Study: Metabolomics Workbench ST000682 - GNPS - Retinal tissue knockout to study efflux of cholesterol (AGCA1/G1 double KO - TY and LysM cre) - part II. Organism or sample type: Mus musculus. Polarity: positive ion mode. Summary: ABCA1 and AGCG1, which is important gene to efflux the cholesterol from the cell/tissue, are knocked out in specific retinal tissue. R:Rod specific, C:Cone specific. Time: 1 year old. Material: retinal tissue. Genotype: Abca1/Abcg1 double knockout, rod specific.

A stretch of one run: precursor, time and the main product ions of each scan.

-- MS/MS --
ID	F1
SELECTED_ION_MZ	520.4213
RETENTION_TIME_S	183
m/z | relative abundance
184.073 | 23
309.279 | 100
449.386 | 41
466.341 | 19
493.413 | 27
503.388 | 18
510.361 | 77
510.419 | 17
510.446 | 23
520.418 | 47

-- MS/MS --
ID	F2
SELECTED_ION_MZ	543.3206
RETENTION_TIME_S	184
m/z | relative abundance
59.062 | 8
309.280 | 100
359.361 | 8
438.202 | 12
449.391 | 27
466.432 | 19
503.393 | 20
510.348 | 22
510.442 | 20
520.424 | 34

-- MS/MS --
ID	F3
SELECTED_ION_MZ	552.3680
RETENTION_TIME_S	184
m/z | relative abundance
119.086 | 49
309.281 | 100
425.314 | 14
449.382 | 17
466.412 | 20
493.413 | 14
503.400 | 30
510.354 | 24
520.421 | 50
535.347 | 24

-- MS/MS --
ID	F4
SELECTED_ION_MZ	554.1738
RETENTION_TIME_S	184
m/z | relative abundance
309.281 | 100
371.105 | 20
449.386 | 28
466.417 | 20
503.398 | 23
520.422 | 53
535.344 | 53
543.414 | 20
552.378 | 22
552.406 | 17

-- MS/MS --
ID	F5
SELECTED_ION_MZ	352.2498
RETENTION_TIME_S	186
m/z | relative abundance
74.098 | 20
149.024 | 30
253.253 | 32
271.266 | 7
279.151 | 6
327.289 | 100
328.084 | 9
341.100 | 9
345.299 | 24
352.250 | 6

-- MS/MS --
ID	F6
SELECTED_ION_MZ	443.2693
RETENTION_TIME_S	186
m/z | relative abundance
275.260 | 8
309.211 | 6
327.221 | 21
341.237 | 5
345.229 | 8
367.282 | 100
402.356 | 10
412.317 | 5
412.451 | 11
443.267 | 28

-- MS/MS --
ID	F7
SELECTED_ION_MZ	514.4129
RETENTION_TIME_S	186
m/z | relative abundance
171.027 | 6
327.223 | 41
341.238 | 12
345.233 | 19
367.281 | 100
383.246 | 6
402.360 | 7
412.453 | 15
443.268 | 40
497.392 | 6

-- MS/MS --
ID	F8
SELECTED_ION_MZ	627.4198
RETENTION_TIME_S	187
m/z | relative abundance
59.062 | 12
171.029 | 12
327.220 | 39
341.234 | 12
345.233 | 18
367.282 | 100
383.253 | 12
412.449 | 19
443.268 | 47
514.414 | 18

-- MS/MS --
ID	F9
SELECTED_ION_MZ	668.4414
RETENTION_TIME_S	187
m/z | relative abundance
219.176 | 17
327.223 | 45
345.228 | 16
367.280 | 100
402.356 | 13
412.448 | 12
443.268 | 43
514.409 | 15
627.438 | 51
627.466 | 21

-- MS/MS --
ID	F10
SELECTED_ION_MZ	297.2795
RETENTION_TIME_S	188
m/z | relative abundance
57.073 | 4
121.027 | 5
121.036 | 5
122.031 | 10
149.022 | 100
150.026 | 80
206.088 | 21
261.239 | 4
280.164 | 12
280.178 | 5

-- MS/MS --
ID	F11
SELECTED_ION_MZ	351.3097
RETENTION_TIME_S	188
m/z | relative abundance
149.023 | 13
150.026 | 11
206.089 | 2
277.277 | 1
280.160 | 2
280.178 | 1
297.152 | 1
297.273 | 1
333.299 | 1
351.308 | 100

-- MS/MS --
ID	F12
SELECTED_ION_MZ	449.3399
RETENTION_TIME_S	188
m/z | relative abundance
59.063 | 17
351.309 | 100
367.285 | 12
389.267 | 4
397.198 | 2
397.291 | 4

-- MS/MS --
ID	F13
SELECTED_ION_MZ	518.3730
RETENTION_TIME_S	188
m/z | relative abundance
159.067 | 16
351.310 | 100
367.283 | 23
381.300 | 9
399.277 | 5
449.224 | 3
449.277 | 4
449.305 | 4
449.345 | 15
518.378 | 12

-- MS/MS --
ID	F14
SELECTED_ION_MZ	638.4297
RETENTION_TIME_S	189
m/z | relative abundance
59.063 | 20
203.143 | 4
219.174 | 100
580.372 | 9
582.250 | 3
597.397 | 82
631.370 | 6
631.471 | 5
631.537 | 3
638.425 | 33

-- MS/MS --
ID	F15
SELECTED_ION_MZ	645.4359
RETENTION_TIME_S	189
m/z | relative abundance
219.174 | 97
301.138 | 60
367.283 | 8
524.305 | 6
580.374 | 10
582.268 | 5
597.402 | 100
631.356 | 7
638.318 | 15
638.428 | 69

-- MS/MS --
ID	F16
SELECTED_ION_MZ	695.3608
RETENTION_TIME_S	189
m/z | relative abundance
59.063 | 5
219.174 | 21
301.142 | 37
351.309 | 100
367.280 | 6
580.539 | 7
597.399 | 36
638.428 | 25
645.444 | 9
695.358 | 35

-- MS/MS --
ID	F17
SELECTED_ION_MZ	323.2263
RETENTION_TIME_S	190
m/z | relative abundance
149.024 | 12
205.081 | 2
266.177 | 4
301.141 | 100
313.145 | 3
313.280 | 2
323.226 | 7

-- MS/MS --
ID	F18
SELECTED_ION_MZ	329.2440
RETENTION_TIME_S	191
m/z | relative abundance
271.261 | 3
301.143 | 27
327.077 | 4
327.291 | 100
329.246 | 35

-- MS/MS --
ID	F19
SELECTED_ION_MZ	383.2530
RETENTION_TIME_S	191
m/z | relative abundance
301.142 | 31
323.227 | 18
327.291 | 100
329.164 | 4
329.193 | 5
329.243 | 58
329.293 | 6
341.237 | 84
359.249 | 21
383.254 | 58

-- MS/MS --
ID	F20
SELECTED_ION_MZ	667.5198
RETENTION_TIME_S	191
m/z | relative abundance
309.209 | 5
323.226 | 4
327.222 | 16
341.236 | 13
345.231 | 5
383.246 | 6
602.359 | 62
607.497 | 17
618.332 | 52
667.519 | 100

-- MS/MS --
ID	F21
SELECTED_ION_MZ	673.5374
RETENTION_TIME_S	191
m/z | relative abundance
327.223 | 18
329.243 | 100
341.238 | 15
345.234 | 8
367.283 | 18
602.360 | 28
607.499 | 10
618.333 | 24
667.522 | 89
673.536 | 60

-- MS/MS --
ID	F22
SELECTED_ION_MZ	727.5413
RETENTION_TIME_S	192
m/z | relative abundance
327.222 | 5
341.236 | 2
383.251 | 4
443.270 | 15
607.503 | 4
667.521 | 67
719.564 | 100
727.541 | 7

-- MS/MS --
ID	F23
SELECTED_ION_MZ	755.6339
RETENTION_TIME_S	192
m/z | relative abundance
327.221 | 15
341.237 | 5
345.233 | 6
383.248 | 7
443.268 | 24
607.497 | 6
667.522 | 100
719.566 | 59
727.532 | 5
755.635 | 18

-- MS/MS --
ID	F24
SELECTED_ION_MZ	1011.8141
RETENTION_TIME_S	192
m/z | relative abundance
327.221 | 3
443.266 | 5
667.520 | 94
719.562 | 19
727.539 | 13
755.633 | 10
1011.815 | 100

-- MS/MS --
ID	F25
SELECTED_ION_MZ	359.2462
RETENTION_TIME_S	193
m/z | relative abundance
59.063 | 2
123.124 | 3
253.152 | 10
302.147 | 100
302.302 | 11
302.318 | 11
342.085 | 2
342.315 | 6

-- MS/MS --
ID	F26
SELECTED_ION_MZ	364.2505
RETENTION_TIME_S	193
m/z | relative abundance
255.262 | 13
302.145 | 100
302.309 | 25
323.230 | 21
329.299 | 51
341.239 | 91
347.309 | 35
359.204 | 12
359.248 | 31
359.374 | 22

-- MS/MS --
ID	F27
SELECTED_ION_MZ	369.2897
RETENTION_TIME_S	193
m/z | relative abundance
255.260 | 4
302.146 | 23
302.303 | 6
323.224 | 4
329.299 | 14
341.238 | 35
347.309 | 13
359.249 | 10
364.317 | 5
369.290 | 100

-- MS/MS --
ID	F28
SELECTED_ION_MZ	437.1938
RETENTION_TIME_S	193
m/z | relative abundance
301.144 | 6
302.148 | 4
329.296 | 3
341.237 | 6
359.248 | 3
369.289 | 33
413.269 | 100
437.197 | 21

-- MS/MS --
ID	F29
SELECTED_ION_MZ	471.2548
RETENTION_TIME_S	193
m/z | relative abundance
301.143 | 4
302.143 | 3
329.294 | 3
341.239 | 4
359.249 | 3
369.291 | 21
413.268 | 83
437.198 | 30
437.323 | 9
471.259 | 100

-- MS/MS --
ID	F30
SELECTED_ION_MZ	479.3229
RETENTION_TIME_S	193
m/z | relative abundance
59.063 | 6
329.291 | 2
341.242 | 3
369.290 | 11
413.264 | 50
437.195 | 15
471.258 | 100
479.326 | 5
